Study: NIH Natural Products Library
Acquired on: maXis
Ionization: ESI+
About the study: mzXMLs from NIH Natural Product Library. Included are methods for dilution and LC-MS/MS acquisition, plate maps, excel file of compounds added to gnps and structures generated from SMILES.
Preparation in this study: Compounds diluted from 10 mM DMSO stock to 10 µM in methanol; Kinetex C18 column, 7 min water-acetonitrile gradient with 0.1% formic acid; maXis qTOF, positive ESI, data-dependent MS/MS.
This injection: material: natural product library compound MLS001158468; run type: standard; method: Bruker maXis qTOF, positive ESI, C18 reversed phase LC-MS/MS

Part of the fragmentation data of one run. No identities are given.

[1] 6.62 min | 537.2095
172.112, 52
216.987, 65
218.977, 55
225.142, 65
233.031, 59
234.995, 70
248.131, 52
263.237, 52
331.719, 56
338.265, 100
341.935, 52
355.850, 54
363.728, 55
369.198, 99
403.128, 58
403.176, 56
407.105, 55
457.014, 83

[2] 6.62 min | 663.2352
133.086, 73
134.094, 79
176.152, 70
242.155, 60
280.080, 70
309.209, 74
345.252, 73
372.161, 64
376.244, 100
393.223, 56
485.851, 59
500.690, 66
535.476, 60
556.684, 70
559.759, 64
589.117, 63
591.477, 56
648.390, 74

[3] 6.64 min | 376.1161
136.109, 39
154.961, 26
155.100, 23
164.111, 100
234.072, 5
264.120, 38
316.224, 46

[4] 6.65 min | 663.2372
108.122, 54
121.011, 61
142.900, 96
211.022, 78
276.938, 63
344.904, 57
363.895, 63
364.837, 100
384.093, 67
397.942, 52
482.252, 54
490.257, 48
534.050, 48
538.387, 59
548.086, 83
561.008, 78
611.268, 63
639.874, 54

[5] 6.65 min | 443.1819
109.101, 55
149.026, 69
157.064, 63
180.944, 71
206.110, 100
235.175, 90
242.096, 55
246.167, 71
273.836, 35
275.132, 82
357.154, 65
372.327, 90
441.348, 49

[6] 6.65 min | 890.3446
107.958, 19
175.948, 19
220.937, 15
244.938, 17
373.153, 18
374.228, 15
375.255, 15
376.190, 15
376.243, 100
377.170, 17
377.245, 42
377.316, 17
378.240, 19
434.912, 17
444.939, 17
457.148, 21
537.392, 63
538.398, 18

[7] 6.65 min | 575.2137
97.065, 100
113.106, 77
135.045, 96
186.890, 74
186.942, 87
236.098, 100
242.956, 89
292.254, 79
316.836, 79
341.685, 79
365.172, 83
376.891, 74
379.969, 81
409.149, 85
421.392, 77
503.112, 85
519.300, 81
573.293, 92

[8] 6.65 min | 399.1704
127.033, 100
148.179, 54
149.865, 15
151.076, 78
197.098, 87
208.014, 67
252.746, 70
257.157, 83
283.263, 46
301.132, 57
318.098, 50
318.158, 72
337.150, 9
352.770, 69
357.161, 72
358.155, 76

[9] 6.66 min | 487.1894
213.969, 10
342.764, 48
347.256, 79
350.121, 38
365.149, 100
372.169, 79
401.176, 48
419.181, 29
427.823, 92
469.328, 69
485.338, 77

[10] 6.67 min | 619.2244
105.050, 39
107.969, 43
111.009, 37
129.982, 43
143.040, 60
156.990, 41
168.942, 38
184.990, 40
218.985, 38
240.955, 100
242.957, 67
385.178, 41
386.167, 40
471.366, 43
537.389, 57
577.336, 74
585.702, 44
587.027, 57

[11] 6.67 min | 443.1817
190.150, 81
213.859, 86
219.805, 70
293.183, 93
307.109, 63
311.179, 100
311.302, 91
324.229, 95
382.114, 53
433.854, 40
440.421, 98
441.315, 49

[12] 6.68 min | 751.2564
135.003, 59
165.168, 100
183.095, 72
240.959, 64
293.132, 60
343.217, 60
415.874, 86
451.203, 50
490.142, 53
519.256, 55
537.398, 62
538.411, 62
539.532, 65
551.367, 55
660.175, 59
709.385, 93
711.427, 64
732.421, 72

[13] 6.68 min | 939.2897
155.840, 41
275.056, 52
281.133, 43
306.941, 52
334.888, 51
345.974, 41
347.081, 46
353.833, 55
365.184, 76
420.298, 42
420.857, 47
421.226, 40
425.212, 100
427.232, 63
538.413, 76
740.659, 43
766.396, 44
777.138, 46

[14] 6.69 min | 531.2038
138.844, 66
143.017, 64
144.013, 62
180.984, 60
189.002, 53
215.162, 62
222.024, 58
234.154, 62
234.999, 73
295.067, 55
303.191, 53
306.963, 58
316.305, 60
349.175, 100
373.830, 53
385.180, 53
433.415, 64
506.071, 64

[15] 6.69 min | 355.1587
119.082, 82
149.019, 100
153.116, 96
161.136, 86
213.251, 10
253.037, 75
340.271, 86
344.063, 10

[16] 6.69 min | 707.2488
133.091, 85
153.052, 44
194.109, 44
196.088, 59
265.065, 62
265.120, 47
266.808, 100
268.967, 60
336.277, 49
422.910, 44
469.816, 57
488.272, 49
524.298, 47
537.392, 81
586.801, 50
598.634, 51
670.376, 72
675.058, 51

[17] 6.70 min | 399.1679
129.022, 60
161.136, 100
206.118, 87
236.113, 83
243.203, 70
283.263, 47
284.272, 51
292.703, 9
311.309, 83
312.261, 75
320.093, 81
361.175, 68
388.657, 9
397.116, 23
397.311, 53

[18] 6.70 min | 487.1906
129.989, 66
132.085, 71
163.149, 84
166.085, 84
175.081, 63
228.936, 61
260.143, 54
301.139, 43
313.204, 70
346.174, 68
372.008, 59
382.017, 34
383.150, 57
429.806, 100
430.144, 55
430.305, 59
484.138, 55
484.458, 54

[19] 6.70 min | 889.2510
197.974, 12
230.191, 13
239.095, 14
269.967, 12
286.946, 15
287.959, 13
371.158, 23
373.155, 13
376.319, 20
377.174, 12
453.168, 16
533.076, 14
537.391, 100
537.445, 13
538.399, 24
659.286, 12
805.315, 16
887.531, 14

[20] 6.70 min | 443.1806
134.997, 62
135.098, 40
149.024, 100
159.046, 76
160.990, 90
169.066, 10
190.123, 86
256.050, 68
311.291, 66
373.176, 48
385.159, 88
407.467, 10
441.290, 62

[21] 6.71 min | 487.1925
123.083, 71
137.011, 100
174.997, 73
177.083, 61
247.007, 71
250.161, 64
261.941, 69
266.129, 63
272.984, 64
310.130, 58
357.007, 68
385.034, 61
399.659, 75
424.212, 80
453.210, 56
459.677, 69
466.651, 76
469.833, 83

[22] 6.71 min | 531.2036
105.001, 62
115.025, 66
121.027, 60
140.120, 76
140.139, 66
143.018, 88
185.955, 50
212.055, 48
216.990, 62
225.211, 67
253.013, 59
349.980, 78
359.207, 100
385.178, 55
393.097, 59
429.199, 55
467.304, 57
516.177, 88

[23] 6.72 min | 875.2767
134.071, 38
158.958, 34
189.132, 31
226.956, 31
244.795, 37
274.028, 31
361.177, 66
362.186, 49
364.234, 31
369.211, 38
385.839, 31
537.321, 35
537.387, 100
538.398, 61
539.381, 52
540.405, 34
541.403, 33
587.332, 33

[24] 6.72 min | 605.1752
208.986, 18
222.018, 26
245.116, 24
288.888, 26
320.235, 17
332.819, 22
367.874, 24
386.187, 23
436.691, 20
499.373, 22
537.389, 100
538.399, 56
540.402, 29
560.344, 29
569.345, 20
571.379, 33
582.283, 27
603.303, 20

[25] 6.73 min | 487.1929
147.081, 74
217.093, 74
221.209, 73
225.887, 63
229.282, 100
241.984, 65
269.957, 94
305.169, 92
344.812, 76
374.969, 96
375.185, 90
383.165, 59
391.079, 98
413.289, 71
424.331, 65
447.167, 78
463.166, 78
485.326, 78

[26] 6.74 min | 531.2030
99.085, 100
143.014, 81
144.013, 76
145.015, 79
149.897, 66
198.966, 90
212.162, 78
253.157, 64
269.065, 52
343.195, 62
343.273, 88
386.061, 79
394.096, 64
457.350, 64
487.318, 55
529.098, 52
529.379, 52
529.409, 95

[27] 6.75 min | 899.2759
95.063, 8
216.103, 8
225.083, 9
332.064, 10
350.711, 10
351.982, 10
371.670, 8
385.173, 32
386.182, 30
388.246, 100
389.242, 22
389.314, 10
420.869, 9
456.695, 8
510.909, 10
537.391, 56
537.461, 10
538.392, 9

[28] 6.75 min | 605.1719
110.013, 25
129.989, 26
160.932, 29
265.963, 26
267.064, 32
288.932, 35
328.223, 31
371.175, 43
376.204, 25
390.862, 25
401.156, 28
479.812, 32
495.267, 35
497.284, 32
537.396, 100
538.407, 42
539.378, 33
603.407, 45

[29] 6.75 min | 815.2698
150.138, 32
200.857, 28
297.232, 39
301.136, 35
302.138, 31
304.138, 35
305.138, 39
343.225, 30
369.215, 32
385.168, 27
389.117, 25
429.805, 25
435.339, 27
497.103, 27
537.393, 100
538.388, 60
539.397, 46
611.277, 32

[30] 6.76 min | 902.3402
123.043, 2
167.112, 2
176.106, 4
194.120, 6
215.892, 2
276.121, 8
327.996, 3
328.214, 3
385.178, 5
388.245, 100
389.249, 25
390.249, 5
391.252, 3
431.428, 2
537.311, 4
537.393, 25
538.398, 15
539.399, 4

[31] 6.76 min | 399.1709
136.113, 59
182.780, 7
185.136, 44
185.814, 48
211.907, 21
219.180, 55
267.035, 37
296.293, 52
302.917, 22
311.291, 100
328.241, 68
357.812, 40
382.211, 81
396.457, 40
397.462, 62

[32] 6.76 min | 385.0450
108.078, 42
120.081, 35
121.101, 45
133.091, 36
134.096, 40
143.853, 46
146.103, 34
146.874, 46
148.110, 100
149.100, 66
156.890, 32
167.113, 56
176.108, 70
194.119, 50
216.109, 49
276.120, 69
296.320, 37
349.265, 32

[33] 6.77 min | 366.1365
95.092, 32
105.072, 43
106.060, 27
111.048, 35
116.063, 29
119.084, 30
121.102, 70
134.095, 41
148.112, 100
149.096, 27
158.094, 32
167.105, 36
176.112, 36
194.117, 68
195.128, 38
212.129, 35
238.256, 30
298.957, 29

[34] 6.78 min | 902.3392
121.104, 4
149.106, 3
213.056, 4
276.121, 13
277.127, 4
282.232, 4
308.800, 4
350.747, 3
385.176, 18
386.182, 7
387.249, 3
388.245, 100
388.376, 4
389.250, 25
390.253, 8
537.392, 28
538.398, 14
538.447, 3

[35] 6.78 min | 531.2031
115.020, 78
143.021, 76
161.028, 78
162.022, 96
257.776, 71
259.973, 96
275.192, 100
283.870, 71
302.214, 76
333.138, 71
374.215, 69
374.862, 71
402.712, 92
418.941, 78
429.290, 69
431.863, 80
521.408, 98
529.378, 82

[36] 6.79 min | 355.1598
119.088, 100
129.069, 96
134.110, 94
148.085, 94
180.898, 11
236.181, 45
239.265, 11
280.276, 11
310.143, 66

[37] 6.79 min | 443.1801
165.160, 71
198.136, 78
216.990, 67
326.858, 59
331.984, 75
345.826, 10
409.362, 100
436.998, 51
441.311, 51

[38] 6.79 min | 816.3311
158.963, 4
175.962, 4
202.896, 4
291.346, 4
302.208, 4
305.183, 4
306.175, 4
424.511, 4
503.232, 4
536.255, 4
536.855, 4
537.039, 4
537.394, 100
538.395, 34
539.200, 4
539.400, 10
541.675, 4
602.267, 5

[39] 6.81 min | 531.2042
104.999, 85
107.048, 85
130.839, 93
143.015, 100
229.111, 72
256.786, 76
263.993, 72
297.208, 91
318.819, 72
342.289, 81
376.331, 89
383.188, 81
446.279, 78
493.289, 87
494.705, 70
497.151, 76
506.035, 74
529.318, 80

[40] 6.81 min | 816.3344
184.882, 13
252.879, 9
263.993, 9
305.161, 12
348.395, 9
355.279, 11
369.138, 12
369.192, 11
382.133, 8
385.174, 9
391.292, 8
404.712, 9
537.393, 100
538.399, 58
539.390, 26
540.399, 11
637.007, 12
773.027, 9

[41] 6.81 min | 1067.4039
124.120, 20
200.945, 19
255.926, 19
269.003, 20
317.967, 25
385.823, 24
470.873, 20
537.402, 33
547.108, 25
551.414, 24
553.366, 100
553.469, 20
554.216, 21
554.371, 43
556.377, 20
558.488, 19
591.104, 20
690.048, 21

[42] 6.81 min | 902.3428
121.114, 33
197.235, 39
212.119, 28
226.947, 37
335.135, 28
341.829, 36
356.913, 30
385.179, 37
386.180, 57
388.248, 89
390.910, 39
391.296, 28
392.249, 34
484.006, 34
537.395, 100
538.393, 58
539.393, 46
899.625, 33

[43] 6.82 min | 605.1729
128.954, 22
184.887, 24
226.950, 27
241.109, 19
273.826, 17
293.309, 27
331.121, 21
386.179, 31
441.135, 15
480.915, 24
537.398, 100
537.528, 32
538.372, 24
538.403, 27
539.403, 24
560.061, 21
603.364, 21
603.401, 38

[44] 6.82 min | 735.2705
134.999, 40
175.951, 55
222.148, 41
309.888, 46
339.907, 27
355.185, 28
371.179, 41
383.181, 26
384.101, 29
511.813, 34
524.248, 28
538.397, 46
538.844, 27
584.325, 29
714.180, 27
717.945, 28
733.479, 100
733.537, 27

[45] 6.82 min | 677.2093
100.898, 36
107.967, 36
132.985, 26
175.123, 25
216.987, 30
373.041, 23
389.247, 25
393.318, 35
404.139, 33
409.172, 36
415.262, 27
535.274, 30
535.450, 27
537.390, 100
538.393, 75
539.408, 40
619.666, 26
634.358, 31

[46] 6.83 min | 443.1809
97.069, 69
119.097, 91
120.098, 80
161.938, 68
183.057, 83
184.887, 61
231.109, 46
276.736, 66
282.283, 100
294.271, 86
305.757, 85
311.302, 49
368.783, 56
377.719, 64
386.159, 61
399.774, 73
428.457, 41
433.187, 66

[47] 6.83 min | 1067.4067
156.955, 18
187.086, 17
216.932, 20
298.854, 17
347.037, 18
359.825, 21
371.151, 19
406.953, 23
427.226, 17
537.396, 26
538.393, 32
552.600, 21
553.367, 100
553.435, 22
554.366, 28
555.371, 42
771.037, 17
805.970, 17

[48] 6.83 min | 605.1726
197.965, 24
271.188, 26
286.195, 17
369.001, 25
369.215, 18
386.206, 21
401.184, 23
413.212, 20
501.813, 22
529.401, 24
537.395, 100
537.490, 19
538.400, 74
539.401, 39
540.390, 26
603.352, 22
603.410, 19
603.456, 31

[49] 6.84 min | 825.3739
242.006, 19
309.240, 23
310.105, 23
310.835, 25
311.260, 44
313.152, 27
360.199, 22
372.096, 25
383.902, 24
385.188, 25
430.928, 20
438.814, 29
537.021, 25
537.131, 25
537.392, 100
538.401, 36
539.409, 22
670.319, 21

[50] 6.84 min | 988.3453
175.110, 27
238.139, 30
239.142, 39
247.834, 25
249.900, 31
263.060, 26
294.845, 29
302.136, 30
310.035, 26
337.972, 28
426.166, 26
472.213, 43
473.122, 27
474.287, 100
475.113, 26
475.280, 49
537.391, 31
774.888, 26

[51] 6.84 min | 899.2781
136.009, 32
144.118, 26
168.107, 32
216.926, 40
226.955, 37
341.273, 29
353.159, 29
383.185, 57
385.178, 100
386.179, 63
387.173, 31
388.188, 35
521.158, 29
537.393, 53
538.388, 37
542.523, 26
643.110, 26
732.093, 30

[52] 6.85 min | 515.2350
105.001, 9
106.999, 7
113.133, 6
115.023, 43
116.023, 6
117.019, 10
133.030, 20
134.055, 6
143.016, 100
144.019, 22
144.869, 6
145.011, 17
156.091, 7
287.864, 7
319.804, 7
329.201, 6
373.164, 6
378.222, 5

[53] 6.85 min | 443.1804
116.050, 87
132.992, 89
178.016, 76
178.822, 89
198.136, 72
234.986, 64
243.246, 100
245.019, 64
245.973, 51
263.160, 64
289.260, 83
311.291, 70
332.169, 53
358.837, 83
393.981, 70
412.929, 59
440.416, 70
441.432, 59

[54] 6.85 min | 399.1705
131.162, 100
137.055, 71
147.120, 60
150.844, 92
184.891, 90
230.855, 50
255.210, 56
282.333, 92
283.261, 65
283.876, 62
311.312, 60
312.303, 62
396.791, 67

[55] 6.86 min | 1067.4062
128.956, 10
164.920, 9
253.154, 10
261.001, 10
346.266, 9
353.177, 9
357.144, 11
537.392, 16
539.380, 9
551.072, 13
551.388, 10
551.460, 9
553.366, 100
554.370, 36
555.065, 10
555.369, 17
556.359, 14
579.093, 10

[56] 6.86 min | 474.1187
153.003, 58
161.017, 78
172.112, 78
174.113, 76
175.110, 60
202.123, 73
252.050, 76
267.979, 76
327.175, 78
359.188, 60
362.162, 100
362.189, 60
369.115, 60
405.156, 60
450.101, 73
455.097, 58
458.453, 60
471.333, 60

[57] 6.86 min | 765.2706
145.971, 75
158.971, 48
249.148, 67
250.164, 59
252.717, 48
314.103, 61
323.957, 100
336.989, 56
346.781, 52
352.897, 64
358.859, 59
539.388, 84
540.402, 56
594.288, 77
710.525, 67
750.430, 67
763.412, 66
763.533, 55

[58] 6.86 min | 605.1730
121.027, 35
171.135, 34
192.932, 32
265.188, 28
273.211, 21
274.179, 24
397.231, 36
459.464, 20
537.307, 26
537.391, 100
538.388, 74
538.420, 35
539.380, 56
539.435, 17
540.397, 25
547.346, 30
564.071, 21
602.858, 33

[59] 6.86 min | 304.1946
199.110, 30
202.871, 29
203.098, 44
212.237, 100
213.242, 31
276.163, 26
286.175, 35

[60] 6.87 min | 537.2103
142.940, 70
144.015, 71
144.034, 73
159.111, 70
186.088, 80
192.035, 70
234.986, 77
246.860, 79
267.836, 75
303.180, 73
332.267, 93
369.209, 100
370.221, 71
408.440, 79
423.192, 89
462.862, 89
476.131, 77
490.896, 82

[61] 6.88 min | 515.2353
104.067, 5
105.001, 12
115.022, 15
116.023, 5
119.023, 4
133.031, 9
135.040, 5
135.983, 3
143.017, 100
144.021, 7
145.021, 4
161.026, 3
162.034, 5
163.026, 3
402.249, 4
454.236, 4
503.013, 3
513.386, 4

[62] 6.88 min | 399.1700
131.080, 37
150.024, 44
226.012, 71
226.746, 48
230.958, 16
233.850, 53
247.849, 51
282.149, 53
311.281, 100
321.315, 18

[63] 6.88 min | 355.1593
96.093, 53
129.989, 55
145.094, 76
149.958, 9
169.071, 71
179.176, 69
281.090, 31
307.214, 60
312.159, 55
352.677, 60
353.365, 100

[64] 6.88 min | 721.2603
129.991, 54
162.927, 60
234.998, 36
257.035, 58
336.328, 51
387.188, 49
388.235, 40
421.781, 100
449.936, 64
461.185, 48
477.313, 57
519.215, 43
534.326, 34
537.404, 85
546.131, 42
559.778, 36
584.555, 37
597.708, 85

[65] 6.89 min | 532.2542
115.025, 58
129.067, 56
143.015, 100
145.013, 46
161.033, 62
199.975, 57
217.125, 39
217.982, 39
219.106, 34
234.989, 49
247.101, 48
261.165, 33
301.156, 52
307.168, 46
419.173, 42
458.351, 43
472.265, 54
498.315, 40

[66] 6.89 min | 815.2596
164.989, 31
233.080, 29
301.077, 32
301.215, 28
311.899, 36
320.875, 43
343.778, 28
363.918, 28
472.827, 34
536.154, 47
537.390, 100
537.533, 41
538.036, 40
538.382, 62
540.394, 34
542.556, 39
577.456, 30
780.154, 38

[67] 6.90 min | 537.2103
160.082, 22
162.940, 27
207.088, 25
218.977, 24
224.960, 25
269.121, 25
279.810, 26
314.845, 23
339.327, 26
369.213, 100
370.252, 35
371.222, 22
425.726, 32
480.942, 24
501.916, 27
511.062, 25
523.374, 23
523.615, 23

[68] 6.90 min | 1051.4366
369.203, 1
537.394, 100
538.397, 34
539.398, 11
540.394, 2

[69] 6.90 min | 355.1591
133.063, 100
167.120, 46

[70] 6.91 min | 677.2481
222.891, 47
297.112, 46
300.163, 41
333.822, 41
363.190, 52
364.990, 52
378.214, 42
398.105, 48
407.198, 52
423.405, 53
439.699, 53
450.714, 43
471.064, 54
481.269, 54
537.386, 89
538.379, 100
621.635, 45
674.371, 41

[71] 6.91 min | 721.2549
134.999, 89
161.086, 100
184.076, 80
207.868, 72
209.173, 89
220.186, 68
226.951, 56
242.914, 85
243.933, 89
257.160, 68
353.114, 61
353.679, 56
450.942, 65
537.402, 81
582.504, 72
635.196, 65
704.834, 63
719.536, 63

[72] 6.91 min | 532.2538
115.022, 80
133.038, 80
143.015, 100
145.080, 68
149.063, 93
161.023, 62
185.090, 64
199.110, 66
219.120, 68
219.128, 91
232.100, 62
245.081, 91
245.140, 66
249.174, 80
311.070, 70
311.291, 64
481.309, 73
522.372, 88

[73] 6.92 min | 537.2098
115.106, 44
136.069, 57
163.037, 51
184.895, 52
203.859, 62
204.089, 55
216.987, 49
349.102, 52
351.687, 43
369.202, 100
370.219, 74
379.245, 52
407.210, 49
477.231, 44
486.572, 53
490.663, 45
507.187, 48
533.347, 45

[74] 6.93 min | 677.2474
120.968, 34
135.958, 38
202.964, 29
277.206, 27
370.199, 28
385.178, 29
426.174, 29
481.249, 27
506.022, 29
537.397, 100
538.397, 63
539.473, 32
540.403, 29
594.759, 40
599.827, 32
612.336, 32
670.330, 39
674.707, 29
